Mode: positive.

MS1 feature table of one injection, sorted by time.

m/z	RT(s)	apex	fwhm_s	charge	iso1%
453.401	881	4.8e1	9	-	-
530.450	881	4.0e1	7	-	-
703.519	881	3.4e1	5	-	-
580.559	881	5.4e1	13	-	-
572.422	881	5.2e1	8	-	-
616.432	881	4.7e1	4	-	-
510.479	881	4.4e1	8	-	-
488.407	881	4.3e1	3	-	-
469.449	881	3.6e1	9	-	-
495.455	881	3.6e1	7	-	-
620.591	881	3.4e1	11	-	-
499.383	881	3.4e1	6	-	-
659.474	881	3.3e1	5	-	-
440.344	882	8.5e1	8	-	-
590.539	882	4.6e1	10	-	-
142.989	882	4.3e1	8	-	-
423.332	882	3.8e1	5	-	-
245.879	882	3.2e1	3	-	-
186.979	882	8.4e1	20	-	-
256.261	882	7.0e1	8	-	-
628.492	882	4.8e1	7	-	-
491.428	882	4.1e1	13	-	-
505.433	882	3.8e1	7	-	-
426.403	882	3.6e1	4	-	-
602.532	882	3.6e1	4	-	-
540.433	883	5.4e1	3	-	-
552.532	883	4.7e1	7	-	-
443.324	883	4.5e1	7	-	-
462.393	883	4.5e1	13	-	-
436.372	883	4.3e1	10	-	-
594.576	883	4.0e1	8	-	-
638.283	883	3.2e1	9	-	-
490.429	883	7.3e1	4	-	-
637.289	883	5.5e1	4	-	-
450.386	883	4.7e1	7	-	-
592.556	883	3.7e1	21	-	-
455.431	883	3.5e1	3	-	-
149.021	883	3.2e1	5	-	-
140.996	884	8.4e1	73	-	-
484.369	884	8.0e1	5	-	-
284.909	884	7.5e1	6	-	-
552.523	884	5.0e1	6	-	-
503.410	884	3.9e1	6	-	-
401.278	884	3.5e1	11	-	-
421.336	884	3.1e1	6	-	-
456.442	884	4.7e1	6	-	-
443.332	884	4.3e1	3	-	-
646.606	884	3.1e1	4	-	-
466.424	885	1.2e2	14	1	41
422.358	885	4.6e1	25	-	-
426.391	885	3.9e1	4	-	-
597.438	885	3.3e1	4	-	-
424.359	885	7.0e1	8	-	-
524.494	885	5.4e1	7	-	-
616.444	885	4.4e1	7	-	-
566.550	885	4.2e1	3	-	-
604.548	885	3.9e1	4	-	-
454.424	886	9.4e1	6	-	-
528.407	886	9.1e1	6	-	-
140.997	886	7.3e1	7	-	-
563.506	886	4.8e1	16	-	-
401.272	886	3.9e1	4	-	-
505.441	886	3.8e1	4	-	-
659.497	886	3.8e1	2	-	-
149.023	886	4.5e1	27	-	-
507.458	886	4.3e1	4	-	-
606.569	886	3.9e1	8	-	-
594.563	886	3.5e1	4	-	-
570.441	887	1.0e2	12	-	-
550.509	887	5.6e1	4	-	-
380.326	887	3.8e1	7	-	-
540.525	887	3.4e1	4	-	-
477.415	887	3.4e1	2	-	-
519.454	887	3.7e1	4	-	-
564.520	888	6.0e1	9	-	-
556.442	888	5.8e1	4	-	-
746.533	888	5.3e1	5	-	-
469.442	888	5.1e1	5	-	-
606.579	888	4.7e1	4	-	-
615.459	888	4.6e1	3	-	-
573.454	888	3.9e1	4	-	-
549.504	888	3.5e1	9	-	-
630.559	888	3.4e1	3	-	-
596.580	888	3.4e1	8	-	-
286.898	888	3.2e1	4	-	-
504.442	888	9.1e1	13	-	-
454.358	888	6.6e1	14	-	-
142.989	888	3.6e1	9	-	-
245.875	888	3.5e1	6	-	-
283.274	889	7.6e1	7	-	-
512.401	889	5.6e1	8	-	-
590.549	889	5.4e1	5	-	-
594.572	889	5.0e1	2	-	-
488.404	889	4.3e1	7	-	-
394.333	889	3.7e1	10	-	-
620.595	889	3.2e1	4	-	-
241.883	889	3.1e1	6	-	-
396.331	889	5.2e1	7	-	-
790.557	889	4.8e1	17	-	-
421.340	889	3.8e1	8	-	-
